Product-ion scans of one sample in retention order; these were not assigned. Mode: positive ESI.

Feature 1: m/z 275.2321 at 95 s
ms2 = {86.0952: 33, 105.0140: 20, 131.0435: 19, 159.0940: 16, 175.0975: 12, 198.1586: 13, 199.1830: 19, 213.1429: 11, 215.1867: 15, 231.0341: 19, 240.1907: 14, 257.1546: 11, 257.2321: 13, 275.2347: 100}

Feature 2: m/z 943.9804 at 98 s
ms2 = {86.0931: 100, 311.9053: 68, 339.0948: 66, 486.8487: 58, 511.9909: 57, 520.1230: 53, 529.5400: 67, 538.2064: 59, 585.9110: 63, 637.4203: 90, 665.3675: 59, 685.9490: 54, 717.0304: 56, 719.9047: 54}

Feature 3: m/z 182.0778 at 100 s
ms2 = {99.0459: 3, 100.0480: 4, 107.0892: 2, 125.0605: 2, 130.1394: 3, 159.0908: 2, 159.9731: 6, 165.0890: 4, 178.1609: 1, 182.0760: 100}

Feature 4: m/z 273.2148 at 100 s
ms2 = {85.0766: 3, 86.0891: 7, 98.1013: 8, 158.1511: 3, 159.1114: 5, 160.1130: 3, 172.0663: 3, 182.1575: 4, 225.0630: 3, 240.1752: 3, 240.1995: 4, 255.2008: 5, 256.1926: 6, 273.2162: 100}

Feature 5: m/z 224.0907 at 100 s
ms2 = {76.0422: 45, 97.0928: 15, 107.0169: 21, 107.0505: 100, 108.0497: 17, 137.0598: 13, 137.9638: 22, 149.0597: 29, 159.9627: 15, 179.0819: 21, 182.0711: 24, 183.0811: 17, 197.0708: 16, 207.0613: 14}

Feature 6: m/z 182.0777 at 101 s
ms2 = {96.0710: 5, 97.9685: 3, 131.9741: 3, 136.1209: 2, 159.9650: 9, 160.8746: 1, 182.0766: 100}

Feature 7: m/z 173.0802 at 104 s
ms2 = {91.0579: 67, 108.0562: 100, 109.0681: 64, 127.0763: 55, 137.0409: 50, 148.9698: 50, 150.0153: 98, 155.0756: 42}

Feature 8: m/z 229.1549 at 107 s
ms2 = {105.0326: 71, 135.0916: 32, 149.0564: 38, 157.0738: 32, 173.0872: 40, 175.1395: 45, 176.0322: 13, 211.0943: 100, 211.1370: 32, 213.1104: 23, 217.0409: 40}

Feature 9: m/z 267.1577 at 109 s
ms2 = {106.0459: 26, 179.0663: 21, 205.0913: 13, 207.0588: 22, 221.1225: 12, 222.0645: 15, 239.1692: 19, 240.1069: 16, 248.1369: 13, 249.0890: 19, 249.1365: 12, 251.2036: 16, 265.0285: 19, 267.1594: 100}

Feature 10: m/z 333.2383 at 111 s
ms2 = {132.0686: 4, 149.0596: 78, 161.1293: 4, 184.1357: 6, 215.0833: 4, 228.1322: 6, 256.1898: 13, 262.1667: 10, 316.1588: 8, 316.2158: 4, 318.2256: 5, 331.1898: 6, 331.2146: 5, 333.2386: 100}

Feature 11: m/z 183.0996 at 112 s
ms2 = {95.0738: 5, 97.0677: 5, 99.0461: 8, 123.0780: 7, 125.0581: 10, 137.0638: 6, 137.0964: 6, 141.9446: 5, 155.0969: 6, 159.9346: 5, 165.0600: 8, 165.0939: 32, 166.1000: 5, 183.0970: 100}

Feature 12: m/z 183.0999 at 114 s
ms2 = {93.0697: 17, 95.0857: 13, 97.0625: 18, 98.9387: 7, 107.0924: 7, 125.0604: 13, 132.9698: 10, 137.0929: 21, 139.0005: 7, 141.9445: 7, 159.9191: 8, 159.9690: 27, 165.0873: 66, 183.0988: 100}

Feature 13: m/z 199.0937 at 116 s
ms2 = {95.0488: 7, 111.0788: 5, 141.0920: 7, 163.1216: 10, 164.0903: 1, 170.0324: 9, 172.1233: 6, 180.1046: 7, 181.0490: 6, 181.0774: 24, 183.0744: 14, 183.1080: 11, 193.1616: 9, 199.0899: 100}

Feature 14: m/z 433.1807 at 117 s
ms2 = {111.0428: 5, 205.0408: 6, 223.0975: 25, 224.0717: 6, 224.0948: 6, 225.0979: 5, 226.1220: 4, 233.0767: 100, 234.0844: 20, 251.0580: 5, 281.0490: 4, 283.2061: 4, 347.2247: 4, 347.2628: 5}

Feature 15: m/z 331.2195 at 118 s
ms2 = {86.1013: 4, 105.0359: 5, 128.0690: 17, 149.0584: 62, 178.9505: 4, 185.1243: 4, 226.1541: 3, 231.1017: 3, 261.0626: 3, 261.1296: 5, 314.1567: 4, 314.1886: 11, 314.2385: 5, 331.2221: 100}

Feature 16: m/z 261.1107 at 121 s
ms2 = {84.0911: 6, 86.0964: 10, 90.9777: 10, 103.1142: 7, 153.1322: 8, 188.0539: 5, 225.1674: 5, 242.0628: 7, 242.1357: 7, 242.1680: 5, 256.0383: 6, 259.1569: 9, 259.1993: 25, 261.1093: 100}

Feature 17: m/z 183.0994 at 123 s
ms2 = {95.0840: 6, 98.9780: 9, 99.0502: 8, 109.0969: 7, 111.0837: 14, 116.9733: 7, 123.0803: 12, 126.0566: 6, 137.0948: 5, 137.1202: 6, 159.9647: 6, 165.0902: 11, 177.9621: 7, 183.0975: 100}

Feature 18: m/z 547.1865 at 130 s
ms2 = {164.9515: 2, 167.0621: 2, 187.1448: 2, 204.1564: 7, 205.0988: 2, 205.1631: 3, 227.1336: 2, 233.0777: 18, 337.0190: 4, 337.1071: 100, 338.0499: 3, 338.1113: 19, 339.1130: 4}

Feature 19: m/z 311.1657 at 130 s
ms2 = {102.9720: 48, 110.0727: 100, 131.0528: 42, 156.0770: 46, 164.1083: 44, 166.0496: 46, 181.0490: 88, 195.1252: 60, 208.0636: 53, 224.0485: 55, 240.1802: 42, 250.1256: 42, 268.0746: 40, 296.1858: 60}

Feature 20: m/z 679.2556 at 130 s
ms2 = {204.1583: 3, 241.0543: 2, 308.2419: 2, 337.1050: 44, 338.0524: 2, 338.1060: 16, 339.1108: 2, 365.1327: 100, 366.0750: 2, 366.1362: 28, 367.1461: 2, 395.1406: 3, 445.2333: 2}

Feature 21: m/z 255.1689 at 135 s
ms2 = {105.0341: 8, 107.0816: 12, 113.0714: 7, 115.1205: 10, 161.0732: 7, 163.0713: 8, 164.1090: 8, 194.1521: 10, 219.1517: 8, 231.0599: 9, 237.1626: 13, 238.0902: 7, 239.1961: 8, 255.1678: 100}

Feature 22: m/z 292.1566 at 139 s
ms2 = {86.0925: 16, 105.0387: 18, 132.1052: 13, 168.0995: 15, 178.0360: 16, 211.0431: 14, 224.0293: 12, 229.1813: 12, 230.1424: 13, 230.1775: 15, 231.1812: 14, 290.1657: 13, 290.1951: 20, 292.1564: 100}

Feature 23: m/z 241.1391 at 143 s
ms2 = {93.0580: 7, 95.0905: 7, 123.0776: 9, 126.0580: 13, 135.0730: 9, 154.0978: 7, 155.1066: 6, 159.0104: 7, 162.1278: 7, 163.0594: 7, 180.1284: 8, 223.0923: 6, 223.1365: 9, 241.1391: 100}

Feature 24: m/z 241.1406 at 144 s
ms2 = {97.0674: 8, 98.0999: 7, 115.1211: 7, 126.0534: 10, 147.1124: 9, 149.0533: 8, 153.0822: 7, 194.1738: 8, 197.1269: 8, 205.1163: 8, 211.1330: 17, 223.0211: 10, 231.9088: 9, 241.1393: 100}

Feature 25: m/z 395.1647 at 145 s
ms2 = {107.0451: 2, 190.0872: 3, 208.0728: 3, 208.0945: 6, 209.0770: 38, 210.0807: 9, 249.0590: 2, 393.0604: 3, 393.1306: 6, 393.2074: 100}

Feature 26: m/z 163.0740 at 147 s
ms2 = {105.0325: 47, 139.9851: 94, 153.1371: 100}

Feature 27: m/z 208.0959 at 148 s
ms2 = {90.0583: 18, 91.0541: 24, 115.1051: 13, 144.9928: 12, 149.0940: 19, 160.0764: 15, 177.0468: 16, 181.0771: 12, 187.1288: 14, 190.0462: 19, 190.0817: 51, 191.0814: 15, 192.0828: 14, 208.0930: 100}

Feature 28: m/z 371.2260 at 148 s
ms2 = {97.0930: 33, 132.0471: 28, 133.0642: 42, 134.0890: 26, 160.9963: 26, 205.0741: 30, 222.0750: 26, 293.1832: 26, 327.2076: 35, 346.2198: 26, 355.2105: 29, 369.1109: 47, 369.2468: 29, 371.2223: 100}

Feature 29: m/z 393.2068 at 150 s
ms2 = {97.0672: 9, 163.0764: 10, 168.0726: 7, 185.1268: 9, 223.0754: 14, 225.0370: 7, 251.0484: 7, 285.0827: 9, 324.1016: 9, 330.1842: 10, 374.1743: 11, 376.2651: 7, 391.1974: 10, 393.2049: 100}

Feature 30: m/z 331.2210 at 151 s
ms2 = {99.0984: 7, 105.0347: 8, 130.0491: 7, 137.0967: 8, 149.0187: 8, 149.0577: 97, 150.0556: 10, 159.1238: 7, 171.1488: 8, 172.1365: 10, 199.1383: 8, 285.2131: 15, 329.1974: 8, 331.2185: 100}

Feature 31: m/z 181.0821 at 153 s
ms2 = {95.0509: 5, 117.0672: 5, 123.0817: 5, 134.0018: 5, 135.1134: 5, 153.1175: 7, 153.1660: 2, 159.0984: 4, 165.0851: 3, 181.0803: 100}

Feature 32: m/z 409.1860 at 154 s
ms2 = {124.0368: 8, 169.0727: 9, 171.0877: 10, 197.0734: 10, 206.0814: 7, 215.0796: 100, 216.0815: 25, 227.0742: 15, 244.1057: 49, 245.0901: 10, 339.2266: 8, 340.2138: 10, 381.1637: 12, 407.2102: 15}

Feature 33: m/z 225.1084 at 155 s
ms2 = {91.0561: 10, 99.0350: 12, 121.1014: 9, 123.0709: 12, 125.0937: 9, 127.0762: 12, 179.0941: 9, 189.0644: 9, 189.1056: 12, 207.1049: 18, 207.1416: 39, 209.1315: 9, 215.1603: 10, 225.1088: 100}

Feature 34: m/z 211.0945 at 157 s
ms2 = {84.9617: 16, 95.0564: 11, 99.0465: 11, 105.0368: 53, 149.0603: 100, 150.0634: 28, 165.0879: 14, 167.0682: 12, 192.0342: 14, 193.0832: 11, 193.1102: 14, 195.0743: 13, 209.0716: 10, 211.0915: 62}

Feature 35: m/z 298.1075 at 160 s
ms2 = {86.0966: 52, 123.0435: 39, 166.0502: 67, 174.1087: 100, 190.0808: 43, 193.1229: 37, 211.1244: 31, 224.1250: 32, 234.1040: 72, 249.0618: 38, 279.1684: 88, 282.0611: 35, 282.0966: 40, 296.1132: 32}

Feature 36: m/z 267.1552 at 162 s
ms2 = {134.0470: 2, 159.0818: 3, 187.0745: 2, 189.0900: 2, 204.0678: 2, 231.1001: 1, 235.0821: 2, 248.0700: 2, 249.1078: 39, 249.1504: 3, 250.0347: 1, 250.1118: 4, 265.1335: 2, 267.1553: 100}

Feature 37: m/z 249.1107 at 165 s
ms2 = {105.0730: 9, 177.1493: 12, 185.1233: 13, 188.1308: 11, 190.0469: 11, 190.0873: 10, 208.1247: 11, 214.1070: 9, 216.0625: 10, 229.1901: 14, 231.0748: 15, 231.1089: 14, 232.0773: 12, 249.1090: 100}

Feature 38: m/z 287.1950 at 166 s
ms2 = {85.1050: 5, 86.0986: 7, 125.0994: 6, 166.0435: 5, 184.1196: 6, 189.1188: 6, 251.2137: 15, 252.1822: 7, 269.1689: 7, 269.2221: 6, 270.1657: 8, 270.2042: 10, 285.2224: 16, 287.1959: 100}

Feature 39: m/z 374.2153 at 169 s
ms2 = {142.0898: 15, 149.0490: 10, 188.0887: 59, 227.0832: 10, 227.1260: 10, 282.1906: 11, 282.2090: 15, 302.1663: 10, 328.2034: 16, 355.2477: 12, 356.1705: 14, 372.2263: 13, 372.2838: 13, 374.2150: 100}

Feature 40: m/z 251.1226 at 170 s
ms2 = {93.0639: 3, 105.0715: 3, 110.0736: 3, 123.0372: 3, 175.1529: 3, 187.0824: 3, 194.1508: 3, 197.0053: 3, 201.0819: 3, 219.0731: 3, 219.0960: 3, 235.1364: 5, 249.1022: 3, 251.1219: 100}

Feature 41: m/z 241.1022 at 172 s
ms2 = {86.0946: 6, 105.0710: 5, 125.0897: 13, 143.1053: 8, 164.0894: 5, 164.1175: 5, 196.1348: 6, 198.1200: 6, 198.1830: 5, 199.9832: 5, 205.1369: 6, 207.0976: 6, 225.1402: 6, 241.0991: 100}

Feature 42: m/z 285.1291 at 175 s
ms2 = {133.0719: 11, 137.0659: 17, 169.0807: 14, 209.0585: 15, 239.1273: 14, 249.1822: 11, 265.1211: 14, 267.1324: 16, 267.1595: 15, 274.1622: 14, 283.1101: 21, 283.1611: 25, 283.2022: 15, 285.1303: 100}

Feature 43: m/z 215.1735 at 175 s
ms2 = {86.0985: 12, 95.0475: 13, 104.1286: 14, 125.0984: 15, 130.1262: 17, 137.0951: 15, 158.1108: 17, 165.1343: 13, 171.0969: 13, 174.1148: 13, 179.1125: 13, 197.1125: 16, 198.1796: 21, 215.1748: 100}

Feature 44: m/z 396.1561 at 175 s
ms2 = {89.0632: 6, 169.0768: 12, 185.0678: 10, 185.1149: 15, 186.1226: 10, 215.0833: 15, 231.0744: 100, 233.0773: 27, 234.0777: 11, 265.0749: 7, 308.2233: 7, 379.1133: 9, 394.2336: 13, 396.1531: 30}

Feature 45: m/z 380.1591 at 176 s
ms2 = {166.0912: 4, 169.0634: 2, 185.0722: 6, 185.1036: 2, 187.0753: 3, 215.0804: 100, 216.0390: 2, 216.0815: 15, 217.0609: 5, 232.1116: 2, 380.1588: 21}

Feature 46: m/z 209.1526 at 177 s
ms2 = {105.0347: 100, 105.0644: 14, 120.0804: 46, 135.0812: 20, 148.0756: 14, 149.0578: 51, 149.1348: 14, 153.0752: 14, 163.1037: 17, 164.1438: 15, 184.1666: 14, 190.0821: 18, 190.1185: 23, 191.1471: 17}

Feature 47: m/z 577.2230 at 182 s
ms2 = {181.0507: 9, 233.0859: 11, 261.0938: 15, 261.1070: 18, 262.1139: 12, 267.1567: 24, 291.1065: 9, 337.0997: 72, 338.1025: 9, 365.0688: 9, 365.1340: 69, 366.1371: 19, 575.2144: 10, 577.2170: 100}

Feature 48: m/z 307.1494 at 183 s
ms2 = {105.0348: 2, 115.0393: 2, 133.0992: 2, 159.1147: 2, 160.9883: 2, 204.1169: 2, 206.1534: 3, 226.1761: 2, 252.1403: 2, 278.2033: 2, 290.2169: 3, 291.1629: 2, 305.1384: 3, 307.1494: 100}

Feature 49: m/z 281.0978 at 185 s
ms2 = {107.0511: 7, 115.0777: 8, 125.0927: 9, 130.0342: 12, 192.0872: 8, 207.1012: 8, 227.0570: 14, 259.0196: 7, 263.0720: 8, 263.1227: 16, 265.1301: 13, 265.2526: 9, 279.1660: 7, 281.0981: 100}

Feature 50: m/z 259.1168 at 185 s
ms2 = {115.0396: 57, 153.0853: 32, 172.1310: 32, 183.1369: 34, 188.1133: 37, 213.0961: 34, 222.1524: 48, 225.1501: 32, 228.1551: 34, 240.2076: 33, 241.1081: 94, 241.2059: 46, 242.1770: 38, 259.1186: 100}

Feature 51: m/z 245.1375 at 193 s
ms2 = {85.0646: 22, 128.1024: 22, 130.0835: 37, 164.1372: 32, 166.0889: 21, 184.1621: 33, 191.1013: 30, 198.1725: 22, 198.1922: 28, 227.0939: 25, 227.1154: 37, 229.1367: 29, 237.2730: 21, 245.1360: 100}

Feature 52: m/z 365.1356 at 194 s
ms2 = {90.0742: 2, 148.0563: 2, 150.0611: 2, 181.1084: 2, 215.0817: 2, 221.1522: 2, 243.0970: 4, 261.0931: 2, 293.2080: 2, 309.1979: 3, 347.1930: 2, 363.1345: 3, 363.1730: 4, 365.1323: 100}

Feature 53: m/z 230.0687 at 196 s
ms2 = {105.0341: 100, 106.0357: 17, 149.0597: 41, 150.0619: 39, 160.9935: 10, 178.9994: 16, 197.0123: 23, 207.0504: 11, 212.0385: 7, 212.1009: 47, 213.0993: 8, 215.0194: 29, 225.0661: 9, 230.0677: 83}

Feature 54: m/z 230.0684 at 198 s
ms2 = {105.0327: 100, 149.0394: 11, 149.0616: 22, 150.0615: 37, 160.9883: 27, 163.0248: 12, 178.9970: 16, 181.0371: 11, 197.0129: 43, 207.0492: 20, 211.0932: 15, 212.0963: 25, 215.0209: 55, 230.0698: 58}

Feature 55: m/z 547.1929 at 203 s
ms2 = {233.0746: 15, 234.0793: 2, 335.1844: 8, 337.0190: 3, 337.1024: 100, 337.1507: 3, 338.1092: 21, 339.0864: 2, 339.1127: 4}

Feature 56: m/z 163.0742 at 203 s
ms2 = {105.0375: 32, 163.0732: 100}

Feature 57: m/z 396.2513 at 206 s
ms2 = {209.1106: 8, 211.1289: 7, 233.0596: 7, 245.0896: 10, 261.0620: 7, 263.2430: 9, 298.2713: 13, 347.1982: 8, 359.2151: 7, 379.2680: 8, 394.1466: 7, 394.2269: 13, 394.2764: 7, 396.2500: 100}

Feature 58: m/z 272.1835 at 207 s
ms2 = {100.1080: 9, 105.0712: 9, 120.0783: 5, 121.0324: 5, 149.0589: 37, 150.0616: 10, 184.0810: 6, 193.1192: 7, 194.1521: 8, 229.1051: 6, 254.1678: 11, 255.1206: 19, 255.1696: 9, 272.1848: 100}

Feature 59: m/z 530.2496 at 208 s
ms2 = {133.0866: 34, 233.0825: 24, 277.1023: 34, 278.1114: 22, 283.1886: 18, 321.1631: 15, 323.1408: 17, 334.1721: 34, 349.1867: 15, 352.1389: 16, 352.1789: 39, 398.1973: 48, 528.1370: 14, 530.2488: 100}

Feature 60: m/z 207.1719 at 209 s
ms2 = {84.0871: 47, 86.1003: 54, 97.0983: 42, 99.0817: 89, 109.1010: 71, 112.1156: 45, 115.1089: 36, 124.1122: 36, 125.0970: 88, 150.1213: 47, 173.1311: 48, 187.1384: 93, 189.1093: 100, 191.1325: 43}

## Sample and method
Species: Homo sapiens
Mass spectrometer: maXis
Treatment: decomposition of donor body outdoors
Material: skin swab
Clinical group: deceased
Method: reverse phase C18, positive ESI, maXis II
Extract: 80% methanol
Title: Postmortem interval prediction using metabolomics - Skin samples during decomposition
